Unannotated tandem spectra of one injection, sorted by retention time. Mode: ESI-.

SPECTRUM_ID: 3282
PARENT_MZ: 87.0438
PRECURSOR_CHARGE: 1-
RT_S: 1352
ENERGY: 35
55.7397/4%  55.9470/4%  59.1606/4%  87.0438/100%

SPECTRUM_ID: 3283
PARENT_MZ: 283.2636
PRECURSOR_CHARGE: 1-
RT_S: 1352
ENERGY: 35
189.1168/4%  274.9368/9%  283.2637/100%

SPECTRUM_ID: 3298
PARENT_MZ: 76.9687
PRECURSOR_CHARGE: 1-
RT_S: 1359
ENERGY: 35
58.9705/1%  59.9659/1%  76.9687/100%

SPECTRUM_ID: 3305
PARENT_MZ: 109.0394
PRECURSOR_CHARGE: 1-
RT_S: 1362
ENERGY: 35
54.7077/22%  55.6047/24%  57.4799/24%  68.0128/100%
83.0485/24%

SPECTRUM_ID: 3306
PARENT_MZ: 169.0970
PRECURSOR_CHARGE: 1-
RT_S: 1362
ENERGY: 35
68.0128/2%  71.0124/9%  125.0957/5%  169.0971/100%

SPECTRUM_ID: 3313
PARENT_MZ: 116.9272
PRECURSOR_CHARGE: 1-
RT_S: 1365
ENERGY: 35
60.9918/1%  73.0281/7%  90.0087/1%  99.0077/1%
99.9244/21%  116.9272/100%

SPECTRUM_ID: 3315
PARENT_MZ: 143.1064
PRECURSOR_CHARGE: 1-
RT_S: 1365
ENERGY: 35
78.9991/3%  85.0026/3%  95.8556/3%  99.0441/7%
99.0799/4%  134.8284/3%  136.1134/4%  143.1064/100%

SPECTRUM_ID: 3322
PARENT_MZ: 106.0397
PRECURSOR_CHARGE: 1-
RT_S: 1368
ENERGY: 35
53.9572/4%  64.0179/13%  65.0130/14%  87.9237/5%
106.0396/100%

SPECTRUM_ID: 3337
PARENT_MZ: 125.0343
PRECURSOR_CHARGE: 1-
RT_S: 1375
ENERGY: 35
67.0289/21%  116.9922/12%  125.0344/100%

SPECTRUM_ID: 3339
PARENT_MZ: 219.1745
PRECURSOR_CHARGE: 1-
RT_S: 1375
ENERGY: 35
107.0686/1%  219.1746/100%

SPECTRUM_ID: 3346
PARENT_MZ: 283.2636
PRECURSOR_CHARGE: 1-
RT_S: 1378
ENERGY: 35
283.2634/100%  283.3277/1%

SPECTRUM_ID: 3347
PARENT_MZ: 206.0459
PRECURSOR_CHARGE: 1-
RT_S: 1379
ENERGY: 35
79.9560/7%  166.0531/100%

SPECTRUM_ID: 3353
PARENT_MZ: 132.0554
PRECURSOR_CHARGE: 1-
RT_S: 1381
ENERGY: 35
65.0130/87%  68.9943/62%  87.8878/39%  91.0289/100%
106.0396/93%  115.9193/72%

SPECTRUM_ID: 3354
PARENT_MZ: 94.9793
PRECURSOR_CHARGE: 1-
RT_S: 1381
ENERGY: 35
76.9687/100%  94.9793/58%

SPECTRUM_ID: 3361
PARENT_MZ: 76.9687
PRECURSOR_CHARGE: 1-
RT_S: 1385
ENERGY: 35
58.9706/1%  59.9658/1%  76.9687/100%

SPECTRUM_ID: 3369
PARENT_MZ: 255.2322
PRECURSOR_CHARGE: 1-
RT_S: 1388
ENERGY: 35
236.9062/2%  255.2323/100%

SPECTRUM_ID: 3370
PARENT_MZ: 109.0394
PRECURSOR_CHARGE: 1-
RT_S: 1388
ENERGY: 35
65.2670/74%  70.3160/82%  70.4825/85%  78.6249/97%
79.9751/88%  87.1161/89%  92.3428/92%  104.0429/100%

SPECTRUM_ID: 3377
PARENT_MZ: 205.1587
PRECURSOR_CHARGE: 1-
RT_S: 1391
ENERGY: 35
161.0597/1%  205.1588/100%

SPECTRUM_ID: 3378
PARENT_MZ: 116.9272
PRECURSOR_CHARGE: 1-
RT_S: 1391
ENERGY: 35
73.0281/17%  90.0084/1%  99.0070/2%  99.9244/23%
116.9268/100%

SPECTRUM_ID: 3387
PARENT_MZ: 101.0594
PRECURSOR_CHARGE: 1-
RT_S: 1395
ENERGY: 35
56.9944/2%  57.0331/1%  101.0594/100%

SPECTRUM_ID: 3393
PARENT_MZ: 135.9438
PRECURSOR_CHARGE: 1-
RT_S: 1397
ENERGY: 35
109.9406/100%  135.9437/76%

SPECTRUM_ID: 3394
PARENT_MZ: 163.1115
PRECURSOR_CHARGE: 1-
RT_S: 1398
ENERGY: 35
56.9944/2%  96.9649/6%  120.9362/2%  121.0508/3%
122.9661/3%  133.0643/4%  135.0440/4%  135.9435/10%
140.9767/2%  163.1117/100%

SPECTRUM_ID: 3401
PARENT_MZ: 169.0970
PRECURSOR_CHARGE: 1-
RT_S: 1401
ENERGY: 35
71.0124/7%  82.0283/3%  125.0961/8%  169.0971/100%

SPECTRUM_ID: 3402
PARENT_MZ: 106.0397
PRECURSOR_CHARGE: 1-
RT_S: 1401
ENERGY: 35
52.9862/2%  64.0180/8%  65.0131/13%  73.0547/1%
100.8546/1%  106.0397/100%

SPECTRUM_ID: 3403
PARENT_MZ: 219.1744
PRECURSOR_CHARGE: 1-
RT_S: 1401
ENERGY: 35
133.0643/1%  219.1746/100%

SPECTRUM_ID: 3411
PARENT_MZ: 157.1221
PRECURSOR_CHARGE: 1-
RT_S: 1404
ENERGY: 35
52.0740/1%  113.0596/10%  129.0546/2%  130.0395/2%
134.9718/2%  157.1221/100%

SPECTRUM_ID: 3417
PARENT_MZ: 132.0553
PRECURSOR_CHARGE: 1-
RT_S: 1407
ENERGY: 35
56.9027/9%  91.0290/11%  93.9566/11%  112.9841/11%
115.9193/100%

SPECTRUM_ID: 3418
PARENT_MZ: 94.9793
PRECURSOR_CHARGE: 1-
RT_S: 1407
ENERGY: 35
76.9687/100%  94.9793/62%

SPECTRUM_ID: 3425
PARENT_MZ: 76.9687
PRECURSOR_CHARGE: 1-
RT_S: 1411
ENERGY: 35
58.9705/1%  76.9686/100%

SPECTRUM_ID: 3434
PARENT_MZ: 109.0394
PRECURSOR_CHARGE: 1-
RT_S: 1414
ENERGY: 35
54.7631/69%  63.5657/79%  86.6589/81%  90.6351/78%
98.2377/100%

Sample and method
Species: Mus musculus
MS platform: Thermo Q Exactive Orbitrap
Study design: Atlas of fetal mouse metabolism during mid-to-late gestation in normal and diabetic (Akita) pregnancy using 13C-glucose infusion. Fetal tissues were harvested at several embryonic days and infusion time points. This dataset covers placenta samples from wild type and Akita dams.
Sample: material: placenta; method: HILIC, polarity switching, 13C-glucose tracing; genotype: wild type; chromatography: HILIC; SeQuant ZIC-HILIC (150 x 2.1mm,5um)
Study: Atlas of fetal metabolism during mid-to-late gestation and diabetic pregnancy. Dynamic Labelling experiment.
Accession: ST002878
